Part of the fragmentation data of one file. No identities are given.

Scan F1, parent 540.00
Mid-size peaks (5-25%): 43.000 / 53.000 / 58.000 / 60.000 / 63.000 / 65.000 / 67.000 / 77.000 / 79.000 / 81.000 / 92.000 / 94.000 / 106.000 / 107.000 / 119.000 / 121.000 / 133.000 / 139.000 / 142.000 / 147.000 / 161.000 / 170.000. Big peaks (>25%): 73.000 / 91.000 / 93.000 / 105.000 / 115.000 / 141.000.

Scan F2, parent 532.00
Small peaks (<5%): 51.000 / 71.000 / 78.000 / 83.000 / 92.000 / 115.000 / 156.000. Mid-size peaks (5-25%): 43.000 / 53.000 / 55.000 / 56.000 / 57.000 / 65.000 / 67.000 / 69.000 / 77.000 / 79.000 / 93.000 / 103.000 / 112.000 / 117.000 / 120.000 / 133.000 / 204.000. Big peaks (>25%): 41.000 / 91.000 / 105.000 / 119.000.

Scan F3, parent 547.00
Small peaks (<5%): 131.000 / 133.000 / 149.000 / 193.000 / 223.000 / 267.000 / 282.000 / 341.000 / 356.000 / 357.000 / 429.000 / 431.000. Mid-size peaks (5-25%): 74.000 / 148.000 / 207.000 / 221.000 / 222.000 / 281.000 / 295.000 / 355.000. Big peaks (>25%): 73.000 / 147.000.

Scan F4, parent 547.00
Small peaks (<5%): 95.000 / 107.000 / 147.000 / 178.000. Mid-size peaks (5-25%): 52.000 / 59.000 / 62.000 / 63.000 / 65.000 / 68.000 / 74.000 / 75.000 / 76.000 / 78.000 / 79.000 / 91.000 / 93.000 / 103.000 / 104.000 / 106.000 / 134.000 / 148.000 / 163.000. Big peaks (>25%): 50.000 / 51.000 / 77.000 / 105.000 / 133.000.

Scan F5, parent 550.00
Small peaks (<5%): 47.000 / 51.000 / 56.000 / 57.000 / 73.000 / 83.000. Mid-size peaks (5-25%): 41.000 / 43.000 / 50.000 / 53.000 / 55.000 / 62.000 / 69.000 / 78.000 / 79.000 / 84.000. Big peaks (>25%): 77.000.

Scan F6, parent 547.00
Small peaks (<5%): 107.000 / 109.000 / 128.000. Mid-size peaks (5-25%): 56.000 / 64.000 / 65.000 / 69.000 / 72.000 / 75.000 / 85.000 / 92.000 / 93.000 / 105.000 / 115.000 / 116.000 / 119.000 / 121.000 / 123.000 / 131.000 / 141.000 / 147.000 / 162.000 / 175.000 / 236.000 / 355.000. Big peaks (>25%): 73.000 / 120.000 / 138.000.

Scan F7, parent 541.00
Mid-size peaks (5-25%): 41.000 / 42.000 / 53.000 / 55.000 / 59.000 / 65.000 / 68.000 / 82.000 / 91.000 / 92.000 / 95.000 / 107.000 / 108.000 / 111.000 / 118.000 / 119.000 / 120.000 / 121.000 / 130.000 / 133.000 / 134.000 / 193.000. Big peaks (>25%): 46.000 / 57.000 / 67.000 / 69.000 / 73.000 / 129.000.

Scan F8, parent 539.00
Small peaks (<5%): 46.000 / 47.000 / 59.000 / 61.000 / 63.000 / 76.000 / 79.000. Mid-size peaks (5-25%): 62.000 / 78.000. Big peaks (>25%): 45.000 / 77.000.

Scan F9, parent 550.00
Small peaks (<5%): 57.000 / 60.000 / 63.000 / 65.000 / 78.000 / 81.000 / 82.000 / 103.000 / 104.000 / 109.000 / 115.000 / 119.000 / 128.000 / 165.000 / 173.000 / 175.000 / 182.000 / 218.000. Mid-size peaks (5-25%): 41.000 / 43.000 / 51.000 / 55.000 / 77.000 / 79.000 / 91.000 / 97.000 / 106.000. Big peaks (>25%): 105.000.

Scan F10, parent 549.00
Mid-size peaks (5-25%): 45.000 / 56.000 / 59.000 / 60.000 / 61.000 / 70.000 / 72.000 / 81.000 / 83.000 / 89.000 / 95.000 / 97.000 / 102.000 / 109.000 / 111.000 / 135.000 / 149.000 / 157.000 / 191.000 / 207.000. Big peaks (>25%): 41.000 / 43.000 / 55.000 / 57.000 / 69.000 / 73.000 / 88.000 / 101.000.

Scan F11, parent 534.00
Small peaks (<5%): 41.000 / 73.000 / 109.000 / 153.000 / 194.000. Mid-size peaks (5-25%): 68.000 / 71.000 / 98.000 / 99.000. Big peaks (>25%): 43.000 / 55.000 / 57.000 / 97.000.

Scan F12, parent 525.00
Mid-size peaks (5-25%): 52.000 / 63.000 / 65.000 / 76.000 / 78.000 / 79.000 / 90.000 / 91.000 / 104.000 / 105.000 / 115.000 / 117.000 / 119.000 / 152.000 / 168.000 / 178.000 / 179.000 / 196.000. Big peaks (>25%): 51.000 / 77.000 / 89.000 / 103.000 / 165.000 / 166.000 / 167.000 / 181.000 / 195.000 / 210.000.

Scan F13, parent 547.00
Mid-size peaks (5-25%): 43.000 / 51.000 / 55.000 / 57.000 / 63.000 / 76.000 / 78.000 / 79.000 / 82.000 / 83.000 / 103.000 / 115.000 / 133.000 / 147.000 / 152.000 / 153.000 / 169.000 / 178.000 / 181.000. Big peaks (>25%): 41.000 / 73.000 / 77.000 / 89.000 / 165.000 / 166.000 / 167.000 / 195.000 / 210.000.

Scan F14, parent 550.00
Mid-size peaks (5-25%): 50.000 / 55.000 / 59.000 / 73.000 / 74.000 / 75.000 / 76.000 / 83.000 / 102.000 / 111.000 / 115.000 / 128.000 / 129.000 / 139.000 / 154.000 / 156.000 / 164.000 / 169.000. Big peaks (>25%): 51.000 / 63.000 / 119.000 / 152.000 / 153.000 / 155.000 / 165.000 / 166.000 / 167.000 / 170.000.

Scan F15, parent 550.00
Small peaks (<5%): 98.000 / 112.000 / 123.000 / 165.000. Mid-size peaks (5-25%): 59.000 / 66.000 / 81.000 / 92.000 / 95.000 / 108.000 / 109.000 / 128.000 / 135.000 / 139.000 / 142.000 / 151.000 / 153.000 / 154.000 / 156.000 / 163.000 / 171.000 / 173.000 / 184.000 / 192.000. Big peaks (>25%): 64.000 / 141.000 / 155.000 / 170.000.

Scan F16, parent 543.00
Mid-size peaks (5-25%): 62.000 / 64.000 / 67.000 / 74.000 / 75.000 / 78.000 / 80.000 / 83.000 / 91.000 / 97.000 / 99.000 / 107.000 / 108.000 / 111.000 / 119.000 / 131.000 / 133.000 / 140.000. Big peaks (>25%): 50.000 / 51.000 / 52.000 / 63.000 / 65.000 / 77.000 / 95.000 / 123.000 / 138.000 / 139.000.

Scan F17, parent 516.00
Mid-size peaks (5-25%): 40.000 / 51.000 / 55.000 / 56.000 / 58.000 / 62.000 / 63.000 / 64.000 / 65.000 / 68.000 / 77.000 / 83.000 / 91.000 / 96.000 / 105.000 / 115.000 / 117.000 / 128.000 / 129.000 / 130.000 / 131.000 / 141.000 / 143.000 / 146.000 / 159.000. Big peaks (>25%): 43.000 / 145.000 / 160.000.

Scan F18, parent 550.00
Small peaks (<5%): 118.000. Mid-size peaks (5-25%): 50.000 / 63.000 / 65.000 / 69.000 / 76.000 / 77.000 / 78.000 / 83.000 / 89.000 / 91.000 / 97.000 / 103.000 / 115.000 / 152.000 / 153.000 / 167.000 / 169.000 / 178.000 / 179.000 / 180.000 / 182.000 / 197.000. Big peaks (>25%): 51.000 / 165.000 / 166.000 / 181.000 / 196.000.

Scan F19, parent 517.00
Mid-size peaks (5-25%): 42.000 / 43.000 / 46.000 / 53.000 / 55.000 / 57.000 / 63.000 / 69.000 / 70.000 / 71.000 / 83.000 / 89.000 / 90.000 / 92.000 / 97.000 / 98.000 / 105.000 / 112.000 / 117.000 / 118.000 / 120.000 / 134.000 / 141.000 / 145.000 / 162.000. Big peaks (>25%): 41.000 / 91.000 / 119.000.

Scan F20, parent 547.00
Small peaks (<5%): 68.000 / 70.000 / 75.000 / 93.000 / 103.000 / 110.000 / 133.000 / 148.000 / 149.000 / 193.000 / 208.000 / 222.000 / 223.000 / 282.000 / 295.000. Mid-size peaks (5-25%): 45.000 / 51.000 / 57.000 / 71.000 / 74.000 / 81.000 / 85.000 / 147.000 / 207.000 / 281.000. Big peaks (>25%): 43.000 / 73.000 / 221.000.

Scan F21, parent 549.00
Small peaks (<5%): 42.000 / 46.000 / 70.000 / 93.000 / 112.000 / 207.000 / 223.000 / 355.000. Mid-size peaks (5-25%): 41.000 / 43.000 / 45.000 / 57.000 / 59.000 / 63.000 / 65.000 / 71.000 / 74.000 / 75.000 / 77.000 / 91.000 / 105.000 / 133.000 / 147.000 / 148.000 / 267.000 / 341.000. Big peaks (>25%): 73.000 / 119.000.

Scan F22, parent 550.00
Small peaks (<5%): 40.000 / 44.000 / 58.000 / 70.000 / 83.000 / 97.000 / 99.000 / 119.000. Mid-size peaks (5-25%): 42.000 / 55.000 / 56.000 / 57.000 / 69.000 / 86.000 / 98.000. Big peaks (>25%): 85.000.

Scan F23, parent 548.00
Mid-size peaks (5-25%): 46.000 / 56.000 / 68.000 / 84.000 / 142.000. Big peaks (>25%): 41.000 / 45.000 / 50.000 / 51.000 / 55.000 / 57.000 / 59.000 / 69.000 / 73.000 / 74.000 / 75.000 / 76.000 / 77.000 / 82.000 / 83.000 / 93.000 / 100.000 / 101.000 / 108.000 / 111.000 / 139.000 / 140.000 / 141.000.

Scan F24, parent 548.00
Small peaks (<5%): 74.000 / 103.000 / 115.000 / 133.000 / 148.000 / 178.000 / 191.000 / 193.000 / 209.000 / 222.000 / 223.000 / 265.000 / 267.000 / 282.000 / 295.000 / 341.000 / 356.000 / 391.000 / 406.000. Mid-size peaks (5-25%): 105.000 / 149.000 / 207.000 / 281.000 / 355.000 / 429.000. Big peaks (>25%): 73.000 / 147.000 / 221.000.

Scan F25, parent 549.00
Mid-size peaks (5-25%): 50.000 / 62.000 / 63.000 / 76.000 / 87.000 / 92.000 / 95.000 / 110.000 / 111.000 / 115.000 / 139.000 / 142.000 / 152.000 / 153.000 / 170.000 / 174.000 / 177.000 / 204.000 / 206.000. Big peaks (>25%): 43.000 / 74.000 / 75.000 / 109.000 / 141.000 / 145.000 / 147.000 / 173.000 / 175.000.

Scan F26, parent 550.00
Small peaks (<5%): 44.000 / 46.000 / 52.000 / 67.000 / 73.000 / 82.000 / 96.000 / 98.000 / 107.000 / 111.000 / 236.000. Mid-size peaks (5-25%): 54.000 / 55.000 / 56.000 / 57.000 / 60.000 / 69.000 / 71.000 / 72.000 / 81.000 / 83.000 / 85.000 / 112.000 / 113.000. Big peaks (>25%): 41.000 / 42.000 / 43.000 / 70.000.

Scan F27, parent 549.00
Small peaks (<5%): 57.000 / 133.000 / 148.000 / 149.000 / 222.000 / 251.000 / 267.000 / 282.000 / 341.000 / 356.000. Mid-size peaks (5-25%): 74.000 / 207.000 / 221.000 / 281.000 / 355.000. Big peaks (>25%): 73.000 / 147.000.

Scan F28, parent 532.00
Mid-size peaks (5-25%): 41.000 / 50.000 / 62.000 / 75.000 / 79.000 / 89.000 / 96.000 / 97.000 / 103.000 / 106.000 / 115.000 / 120.000 / 134.000 / 135.000 / 145.000 / 173.000 / 191.000 / 193.000 / 208.000 / 209.000. Big peaks (>25%): 63.000 / 65.000 / 69.000 / 77.000 / 91.000 / 92.000 / 105.000 / 207.000.

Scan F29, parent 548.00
Mid-size peaks (5-25%): 42.000 / 51.000 / 52.000 / 53.000 / 57.000 / 65.000 / 71.000 / 74.000 / 77.000 / 80.000 / 85.000 / 91.000 / 105.000 / 106.000 / 107.000 / 108.000 / 113.000 / 251.000 / 253.000 / 267.000 / 268.000 / 281.000 / 355.000 / 369.000. Big peaks (>25%): 59.000 / 73.000 / 79.000 / 87.000.

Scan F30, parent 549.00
Mid-size peaks (5-25%): 50.000 / 51.000 / 63.000 / 64.000 / 66.000 / 69.000 / 75.000 / 76.000 / 77.000 / 86.000 / 89.000 / 125.000 / 127.000 / 128.000 / 129.000 / 143.000 / 149.000 / 157.000 / 162.000 / 178.000 / 194.000 / 236.000. Big peaks (>25%): 115.000 / 141.000 / 142.000 / 177.000 / 179.000 / 192.000.

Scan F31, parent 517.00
Small peaks (<5%): 40.000 / 50.000 / 52.000 / 83.000 / 95.000 / 113.000 / 124.000. Mid-size peaks (5-25%): 42.000 / 45.000 / 51.000 / 53.000 / 55.000 / 56.000 / 65.000 / 67.000 / 68.000 / 70.000 / 77.000 / 79.000 / 80.000 / 82.000 / 91.000 / 98.000 / 109.000 / 152.000. Big peaks (>25%): 41.000 / 69.000 / 81.000.

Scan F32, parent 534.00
Small peaks (<5%): 45.000 / 69.000 / 85.000 / 105.000 / 106.000 / 107.000 / 111.000 / 121.000 / 122.000 / 127.000 / 145.000 / 154.000 / 167.000 / 232.000 / 233.000. Mid-size peaks (5-25%): 43.000 / 56.000 / 91.000 / 117.000 / 119.000 / 131.000 / 134.000 / 155.000 / 169.000 / 184.000. Big peaks (>25%): 73.000 / 133.000.

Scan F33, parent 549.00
Mid-size peaks (5-25%): 40.000 / 42.000 / 50.000 / 51.000 / 52.000 / 57.000 / 65.000 / 71.000 / 85.000 / 92.000 / 93.000 / 94.000 / 96.000 / 107.000 / 108.000 / 111.000 / 327.000 / 415.000. Big peaks (>25%): 41.000 / 43.000 / 53.000 / 59.000 / 66.000 / 67.000 / 68.000 / 73.000 / 124.000 / 139.000.

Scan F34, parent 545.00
Small peaks (<5%): 42.000 / 59.000 / 75.000 / 105.000 / 113.000 / 117.000 / 121.000 / 133.000 / 149.000 / 191.000 / 223.000 / 268.000 / 282.000 / 355.000. Mid-size peaks (5-25%): 45.000 / 57.000 / 71.000 / 74.000 / 148.000 / 222.000 / 267.000 / 281.000. Big peaks (>25%): 73.000 / 147.000 / 221.000.

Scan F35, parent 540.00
Small peaks (<5%): 41.000 / 46.000 / 53.000 / 62.000 / 64.000 / 67.000 / 68.000 / 69.000 / 74.000 / 79.000 / 83.000 / 89.000 / 98.000 / 103.000 / 105.000. Mid-size peaks (5-25%): 45.000 / 50.000 / 51.000 / 52.000 / 63.000 / 65.000 / 70.000 / 77.000 / 78.000 / 81.000 / 92.000 / 106.000. Big peaks (>25%): 91.000.

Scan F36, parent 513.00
Small peaks (<5%): 103.000 / 149.000 / 208.000 / 223.000 / 282.000 / 283.000 / 341.000 / 356.000 / 357.000. Mid-size peaks (5-25%): 148.000 / 207.000 / 222.000 / 281.000 / 295.000 / 355.000 / 429.000. Big peaks (>25%): 73.000 / 147.000 / 221.000.

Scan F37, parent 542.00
Mid-size peaks (5-25%): 41.000 / 45.000 / 50.000 / 51.000 / 57.000 / 62.000 / 63.000 / 64.000 / 65.000 / 75.000 / 78.000 / 91.000 / 105.000 / 115.000 / 127.000 / 128.000 / 129.000 / 131.000 / 133.000 / 143.000 / 145.000 / 173.000 / 188.000 / 401.000. Big peaks (>25%): 73.000 / 99.000 / 117.000 / 132.000.

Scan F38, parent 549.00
Small peaks (<5%): 90.000 / 96.000 / 104.000 / 113.000 / 119.000 / 124.000 / 125.000. Mid-size peaks (5-25%): 43.000 / 50.000 / 51.000 / 61.000 / 62.000 / 63.000 / 74.000 / 75.000 / 86.000 / 89.000 / 101.000 / 109.000 / 115.000 / 126.000 / 150.000 / 153.000 / 181.000. Big peaks (>25%): 76.000 / 151.000 / 152.000 / 180.000.

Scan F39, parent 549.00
Mid-size peaks (5-25%): 50.000 / 51.000 / 62.000 / 81.000 / 84.000 / 87.000 / 89.000 / 95.000 / 107.000 / 110.000 / 112.000 / 121.000 / 123.000 / 127.000 / 141.000 / 152.000 / 153.000 / 165.000 / 169.000 / 209.000. Big peaks (>25%): 56.000 / 63.000 / 71.000 / 73.000 / 113.000 / 139.000 / 140.000 / 168.000.

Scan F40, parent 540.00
Mid-size peaks (5-25%): 63.000 / 69.000 / 71.000 / 87.000 / 88.000 / 91.000 / 96.000 / 99.000 / 100.000 / 101.000 / 107.000 / 109.000 / 110.000 / 123.000 / 129.000 / 147.000 / 200.000 / 201.000 / 203.000. Big peaks (>25%): 43.000 / 45.000 / 55.000 / 57.000 / 74.000 / 95.000 / 97.000 / 111.000 / 202.000.

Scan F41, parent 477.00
Small peaks (<5%): 42.000 / 57.000 / 193.000 / 251.000 / 269.000 / 356.000 / 357.000. Mid-size peaks (5-25%): 41.000 / 43.000 / 45.000 / 55.000 / 59.000 / 75.000 / 87.000 / 267.000 / 268.000 / 355.000. Big peaks (>25%): 73.000 / 74.000.

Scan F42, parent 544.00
Mid-size peaks (5-25%): 50.000 / 64.000 / 77.000 / 84.000 / 85.000 / 87.000 / 89.000 / 105.000 / 115.000 / 126.000 / 127.000 / 128.000 / 129.000 / 139.000 / 151.000 / 154.000 / 177.000 / 189.000 / 192.000. Big peaks (>25%): 51.000 / 62.000 / 63.000 / 76.000 / 152.000 / 153.000 / 155.000 / 175.000 / 190.000.

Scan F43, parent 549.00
Small peaks (<5%): 75.000 / 97.000 / 105.000 / 148.000 / 149.000 / 193.000 / 208.000 / 209.000 / 223.000 / 265.000 / 267.000 / 282.000 / 283.000 / 341.000 / 429.000 / 430.000. Mid-size peaks (5-25%): 74.000 / 133.000 / 207.000 / 221.000 / 222.000 / 281.000 / 295.000 / 355.000. Big peaks (>25%): 73.000 / 147.000.

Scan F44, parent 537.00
Small peaks (<5%): 74.000 / 75.000 / 97.000 / 148.000 / 149.000 / 191.000 / 208.000 / 222.000 / 223.000 / 267.000 / 282.000 / 283.000 / 341.000 / 356.000 / 429.000. Mid-size peaks (5-25%): 147.000 / 207.000 / 221.000 / 281.000 / 355.000. Big peaks (>25%): 73.000.

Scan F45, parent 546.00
Small peaks (<5%): 91.000 / 96.000 / 105.000 / 121.000 / 149.000 / 161.000 / 163.000 / 208.000 / 209.000 / 223.000 / 249.000 / 265.000 / 267.000 / 268.000 / 282.000 / 283.000 / 327.000 / 429.000. Mid-size peaks (5-25%): 74.000 / 75.000 / 133.000 / 147.000 / 207.000 / 221.000 / 281.000 / 341.000 / 355.000. Big peaks (>25%): 73.000.

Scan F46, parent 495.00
Mid-size peaks (5-25%): 49.000 / 50.000 / 67.000 / 73.000 / 76.000 / 77.000 / 99.000 / 105.000 / 111.000 / 115.000 / 126.000 / 133.000 / 147.000 / 161.000 / 174.000 / 177.000. Big peaks (>25%): 43.000 / 55.000 / 72.000 / 74.000 / 75.000 / 82.000 / 83.000 / 109.000 / 145.000 / 163.000 / 173.000 / 175.000.

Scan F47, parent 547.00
Small peaks (<5%): 69.000 / 70.000 / 86.000 / 93.000 / 104.000 / 111.000 / 179.000 / 191.000 / 193.000 / 223.000 / 268.000 / 269.000 / 280.000 / 369.000. Mid-size peaks (5-25%): 56.000 / 57.000 / 59.000 / 71.000 / 83.000 / 88.000 / 99.000 / 251.000 / 267.000 / 279.000 / 367.000 / 368.000. Big peaks (>25%): 73.000 / 85.000.

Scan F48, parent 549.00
Small peaks (<5%): 41.000 / 55.000 / 59.000 / 72.000 / 105.000 / 111.000 / 119.000 / 125.000 / 133.000 / 148.000 / 149.000 / 193.000 / 222.000 / 223.000 / 267.000 / 341.000 / 355.000. Mid-size peaks (5-25%): 69.000 / 70.000 / 74.000 / 75.000 / 83.000 / 97.000 / 147.000 / 207.000 / 221.000 / 281.000. Big peaks (>25%): 73.000.

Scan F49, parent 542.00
Mid-size peaks (5-25%): 42.000 / 45.000 / 56.000 / 61.000 / 69.000 / 71.000 / 83.000 / 84.000 / 85.000 / 87.000 / 97.000 / 98.000 / 101.000 / 111.000 / 115.000 / 129.000 / 139.000 / 156.000 / 157.000 / 185.000 / 213.000. Big peaks (>25%): 41.000 / 43.000 / 55.000 / 57.000 / 60.000 / 73.000 / 112.000.

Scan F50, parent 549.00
Small peaks (<5%): 50.000 / 51.000 / 57.000 / 73.000 / 75.000 / 77.000 / 78.000 / 103.000 / 115.000 / 117.000 / 119.000 / 175.000 / 218.000. Mid-size peaks (5-25%): 41.000 / 43.000 / 65.000 / 92.000 / 104.000 / 105.000 / 133.000 / 139.000. Big peaks (>25%): 91.000.

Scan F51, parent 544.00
Small peaks (<5%): 55.000 / 75.000 / 97.000 / 149.000 / 207.000 / 221.000 / 281.000 / 341.000 / 355.000. Mid-size peaks (5-25%): 45.000 / 74.000 / 147.000. Big peaks (>25%): 73.000.
